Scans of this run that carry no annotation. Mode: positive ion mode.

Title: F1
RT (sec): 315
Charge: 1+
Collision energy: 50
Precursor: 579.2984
peak_mz | Abundance
---: | ---:
228.418 | 100
308.333 | 15
161.572 | 13
332.769 | 13
79.022 | 12

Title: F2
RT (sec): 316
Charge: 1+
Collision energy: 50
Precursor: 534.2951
peak_mz | Abundance
---: | ---:
70.065 | 100
94.859 | 70
75.910 | 69
396.332 | 63

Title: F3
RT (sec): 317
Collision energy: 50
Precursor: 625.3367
peak_mz | Abundance
---: | ---:
259.144 | 100
276.170 | 93
70.065 | 67
91.054 | 63
213.124 | 58
78.906 | 50
120.081 | 49
583.450 | 48
84.081 | 48

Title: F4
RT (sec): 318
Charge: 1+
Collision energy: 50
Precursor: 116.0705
peak_mz | Abundance
---: | ---:
70.065 | 100
116.071 | 22

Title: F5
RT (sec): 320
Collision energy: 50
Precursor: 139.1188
peak_mz | Abundance
---: | ---:
92.110 | 100
74.087 | 18
47.053 | 13
44.048 | 4

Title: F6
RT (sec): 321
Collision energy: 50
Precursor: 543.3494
peak_mz | Abundance
---: | ---:
70.065 | 100
209.129 | 70
226.155 | 60
125.071 | 56
86.097 | 49
120.981 | 45
172.071 | 41
207.031 | 41
86.060 | 39
329.754 | 38
61.998 | 35

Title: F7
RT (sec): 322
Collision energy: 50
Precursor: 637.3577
peak_mz | Abundance
---: | ---:
70.065 | 100
72.081 | 100
159.112 | 75
213.123 | 65
86.097 | 58
79.000 | 43
271.836 | 40

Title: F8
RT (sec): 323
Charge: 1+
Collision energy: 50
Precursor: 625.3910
peak_mz | Abundance
---: | ---:
70.065 | 100
213.124 | 57
84.081 | 48
250.996 | 41

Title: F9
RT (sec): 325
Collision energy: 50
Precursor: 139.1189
peak_mz | Abundance
---: | ---:
92.110 | 100
74.087 | 20
47.053 | 13
44.049 | 3

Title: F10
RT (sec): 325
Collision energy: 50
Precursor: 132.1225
peak_mz | Abundance
---: | ---:
86.096 | 100
69.070 | 15
44.049 | 9

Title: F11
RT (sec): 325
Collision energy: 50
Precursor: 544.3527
peak_mz | Abundance
---: | ---:
228.171 | 100
211.145 | 86
70.065 | 83
210.130 | 51
209.129 | 51
72.081 | 47
86.097 | 34
226.275 | 32
77.899 | 31
112.000 | 31

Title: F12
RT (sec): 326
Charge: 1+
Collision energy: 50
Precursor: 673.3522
peak_mz | Abundance
---: | ---:
228.418 | 100
356.152 | 19
72.123 | 14
190.789 | 14
91.169 | 14
227.340 | 13
125.747 | 13
84.655 | 12
129.380 | 11

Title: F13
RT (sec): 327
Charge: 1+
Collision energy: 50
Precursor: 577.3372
peak_mz | Abundance
---: | ---:
228.170 | 100
72.081 | 68
86.060 | 65
211.145 | 64
70.065 | 61
120.081 | 48
122.894 | 46
488.677 | 43
190.831 | 42

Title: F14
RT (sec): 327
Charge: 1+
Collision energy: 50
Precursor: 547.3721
peak_mz | Abundance
---: | ---:
116.071 | 100
86.096 | 81
211.145 | 77
228.170 | 74
117.074 | 71
72.081 | 70
70.065 | 70
111.925 | 52
113.111 | 51
316.820 | 50

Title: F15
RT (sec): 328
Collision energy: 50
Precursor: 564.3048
peak_mz | Abundance
---: | ---:
70.065 | 100
411.967 | 31
77.038 | 30
294.068 | 26

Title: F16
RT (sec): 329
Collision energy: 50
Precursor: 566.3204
peak_mz | Abundance
---: | ---:
159.113 | 100
72.081 | 66
187.106 | 43
245.941 | 34
149.895 | 32

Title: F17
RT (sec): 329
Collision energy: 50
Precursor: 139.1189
peak_mz | Abundance
---: | ---:
92.110 | 100
74.087 | 18
47.053 | 13
44.049 | 4

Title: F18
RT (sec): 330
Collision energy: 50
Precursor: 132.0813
peak_mz | Abundance
---: | ---:
86.096 | 100
69.070 | 16
44.049 | 9

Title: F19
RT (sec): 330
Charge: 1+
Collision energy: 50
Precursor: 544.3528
peak_mz | Abundance
---: | ---:
70.065 | 100
209.128 | 75
72.080 | 59
210.132 | 49
226.156 | 48
84.081 | 45
86.096 | 44

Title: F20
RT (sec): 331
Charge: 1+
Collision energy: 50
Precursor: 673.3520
peak_mz | Abundance
---: | ---:
228.423 | 100
130.012 | 12
159.284 | 11
333.135 | 11
89.129 | 11
90.493 | 10
110.038 | 10
119.548 | 10
140.529 | 10

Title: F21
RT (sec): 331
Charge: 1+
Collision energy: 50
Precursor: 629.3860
peak_mz | Abundance
---: | ---:
228.427 | 100
228.395 | 21
120.902 | 12
69.263 | 12
99.350 | 11
620.102 | 11
136.242 | 9

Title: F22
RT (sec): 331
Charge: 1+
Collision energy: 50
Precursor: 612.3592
peak_mz | Abundance
---: | ---:
70.065 | 100
159.113 | 92
72.081 | 70
86.096 | 66
94.955 | 29
118.912 | 28

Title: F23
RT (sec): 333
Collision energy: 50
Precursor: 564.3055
peak_mz | Abundance
---: | ---:
228.417 | 100
293.978 | 14
70.065 | 13
67.236 | 13
65.309 | 12

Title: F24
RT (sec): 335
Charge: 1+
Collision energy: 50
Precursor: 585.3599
peak_mz | Abundance
---: | ---:
209.129 | 100
226.156 | 94
70.065 | 60
125.071 | 45
333.860 | 31
178.903 | 30
112.900 | 30
198.964 | 26

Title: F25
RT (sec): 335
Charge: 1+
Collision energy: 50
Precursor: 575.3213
peak_mz | Abundance
---: | ---:
228.407 | 100
228.439 | 27
209.128 | 15
226.156 | 11
301.611 | 9
142.671 | 8
401.602 | 8

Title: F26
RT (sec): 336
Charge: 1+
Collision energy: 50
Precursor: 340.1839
peak_mz | Abundance
---: | ---:
227.099 | 100
241.116 | 97
86.097 | 49

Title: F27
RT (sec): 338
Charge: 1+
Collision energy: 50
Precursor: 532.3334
peak_mz | Abundance
---: | ---:
70.065 | 100
86.097 | 65
118.086 | 65
282.336 | 63
436.296 | 59
281.037 | 57

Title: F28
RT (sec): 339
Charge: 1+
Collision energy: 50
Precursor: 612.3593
peak_mz | Abundance
---: | ---:
70.065 | 100
159.112 | 73
473.050 | 64
201.082 | 59
210.253 | 54
123.124 | 54
224.222 | 51

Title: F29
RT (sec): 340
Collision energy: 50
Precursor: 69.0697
peak_mz | Abundance
---: | ---:
41.038 | 100
69.070 | 18

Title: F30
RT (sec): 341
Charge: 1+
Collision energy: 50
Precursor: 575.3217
peak_mz | Abundance
---: | ---:
209.129 | 100
70.065 | 64
242.126 | 60
93.087 | 58

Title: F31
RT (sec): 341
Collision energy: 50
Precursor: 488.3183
peak_mz | Abundance
---: | ---:
118.087 | 100
70.065 | 86
101.071 | 36
165.023 | 33
130.877 | 33
163.890 | 32
77.104 | 32
92.968 | 29
100.975 | 28

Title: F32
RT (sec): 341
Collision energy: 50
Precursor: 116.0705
peak_mz | Abundance
---: | ---:
70.065 | 100
116.071 | 21

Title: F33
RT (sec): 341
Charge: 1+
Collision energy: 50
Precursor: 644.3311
peak_mz | Abundance
---: | ---:
228.407 | 100
252.507 | 26
173.129 | 25
268.583 | 22
96.170 | 22
281.001 | 21
83.730 | 21
104.415 | 18
96.279 | 18
108.557 | 17
121.393 | 17

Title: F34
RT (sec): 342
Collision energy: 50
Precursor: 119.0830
peak_mz | Abundance
---: | ---:
60.076 | 100
59.073 | 77
59.068 | 48
58.065 | 36
60.071 | 13

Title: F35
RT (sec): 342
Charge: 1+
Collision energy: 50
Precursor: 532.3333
peak_mz | Abundance
---: | ---:
70.065 | 100
72.081 | 54
99.922 | 46
214.795 | 46

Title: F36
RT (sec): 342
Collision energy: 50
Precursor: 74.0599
peak_mz | Abundance
---: | ---:
74.060 | 100
56.049 | 78
57.033 | 39
42.669 | 5
49.990 | 5

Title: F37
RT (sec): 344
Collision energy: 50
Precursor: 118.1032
peak_mz | Abundance
---: | ---:
59.073 | 100
58.065 | 48

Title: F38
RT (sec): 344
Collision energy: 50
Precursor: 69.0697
peak_mz | Abundance
---: | ---:
41.038 | 100
69.070 | 18

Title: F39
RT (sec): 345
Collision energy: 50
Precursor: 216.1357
peak_mz | Abundance
---: | ---:
70.065 | 100
71.068 | 59
72.081 | 4

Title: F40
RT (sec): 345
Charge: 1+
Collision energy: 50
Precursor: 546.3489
peak_mz | Abundance
---: | ---:
70.065 | 100
321.359 | 26
65.986 | 24
219.143 | 23

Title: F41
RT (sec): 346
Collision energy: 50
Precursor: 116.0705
peak_mz | Abundance
---: | ---:
70.065 | 100
116.070 | 19

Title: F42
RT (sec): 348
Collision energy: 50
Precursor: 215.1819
peak_mz | Abundance
---: | ---:
70.065 | 100

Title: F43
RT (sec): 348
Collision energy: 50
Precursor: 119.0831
peak_mz | Abundance
---: | ---:
60.076 | 100
59.073 | 73
59.068 | 47
58.065 | 39

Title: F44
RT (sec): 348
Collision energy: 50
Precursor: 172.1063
peak_mz | Abundance
---: | ---:
126.101 | 100
109.074 | 17
57.240 | 8
92.225 | 7
55.929 | 7
59.725 | 7

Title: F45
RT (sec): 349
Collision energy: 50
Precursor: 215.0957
peak_mz | Abundance
---: | ---:
70.065 | 100

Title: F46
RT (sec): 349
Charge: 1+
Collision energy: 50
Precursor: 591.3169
peak_mz | Abundance
---: | ---:
70.065 | 100
251.148 | 55
110.072 | 52
66.991 | 44
396.793 | 43
321.129 | 40
417.425 | 39
179.147 | 38

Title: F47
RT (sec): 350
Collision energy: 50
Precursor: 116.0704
peak_mz | Abundance
---: | ---:
70.065 | 100
116.071 | 20

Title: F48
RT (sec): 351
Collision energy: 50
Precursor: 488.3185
peak_mz | Abundance
---: | ---:
70.065 | 100
228.431 | 89
228.400 | 72
257.275 | 41
95.069 | 39
54.314 | 29

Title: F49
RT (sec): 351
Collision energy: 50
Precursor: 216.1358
peak_mz | Abundance
---: | ---:
70.065 | 100
71.068 | 59

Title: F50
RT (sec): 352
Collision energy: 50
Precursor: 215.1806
peak_mz | Abundance
---: | ---:
70.065 | 100

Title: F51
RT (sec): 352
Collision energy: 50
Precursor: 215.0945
peak_mz | Abundance
---: | ---:
70.065 | 100

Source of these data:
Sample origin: Escherichia coli
MS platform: Thermo Orbitrap Exploris 240
This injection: time: 4 h; strain: clinical isolate; material: culture supernatant; treatment: untreated growth control
Study: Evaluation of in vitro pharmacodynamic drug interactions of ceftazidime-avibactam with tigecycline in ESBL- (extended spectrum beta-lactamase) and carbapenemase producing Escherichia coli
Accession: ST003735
